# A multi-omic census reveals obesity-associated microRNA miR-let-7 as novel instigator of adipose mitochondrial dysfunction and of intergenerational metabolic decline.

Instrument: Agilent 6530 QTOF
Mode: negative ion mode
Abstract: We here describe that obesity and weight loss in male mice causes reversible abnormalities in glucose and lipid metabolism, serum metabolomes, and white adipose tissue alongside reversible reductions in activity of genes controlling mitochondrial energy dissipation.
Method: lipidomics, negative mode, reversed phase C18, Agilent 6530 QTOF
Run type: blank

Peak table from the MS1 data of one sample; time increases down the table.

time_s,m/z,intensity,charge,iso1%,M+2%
546,381.232,9.3e2,-,-,-
546,202.037,1.4e3,-,-,-
546,489.285,1.3e3,-,-,-
546,455.104,1.2e3,-,-,-
546,181.072,1.1e3,-,-,-
546,161.048,1.1e3,-,-,-
546,757.020,9.4e2,-,-,-
546,157.127,9.4e2,-,-,-
547,307.028,1.4e3,-,-,-
547,198.979,1.2e3,-,-,-
547,202.990,1.1e3,-,-,-
547,242.071,1.0e3,-,-,-
547,390.008,9.7e2,-,-,-
547,180.976,9.7e2,-,-,-
547,469.205,9.3e2,-,-,-
547,102.936,9.2e2,-,-,-
548,447.030,1.5e3,-,-,-
548,879.032,9.1e2,-,-,-
549,593.020,1.1e3,-,-,-
549,226.001,1.1e3,-,-,-
549,381.232,1.0e3,-,-,-
549,233.032,1.3e3,-,-,-
550,240.101,1.3e3,-,-,-
550,282.978,1.1e3,-,-,-
550,396.989,1.1e3,-,-,-
550,390.003,9.5e2,-,-,-
550,134.048,9.3e2,-,-,-
551,182.994,1.1e3,-,-,-
551,353.208,1.5e3,-,-,-
551,499.174,1.3e3,-,-,-
551,403.121,1.3e3,-,-,-
551,203.027,1.2e3,-,-,-
551,363.254,1.0e3,-,-,-
551,195.996,9.4e2,-,-,-
552,239.002,1.3e3,-,-,-
552,560.996,1.1e3,-,-,-
552,529.039,1.0e3,-,-,-
552,487.315,9.2e2,-,-,-
552,464.139,9.2e2,-,-,-
552,288.030,1.7e3,-,-,-
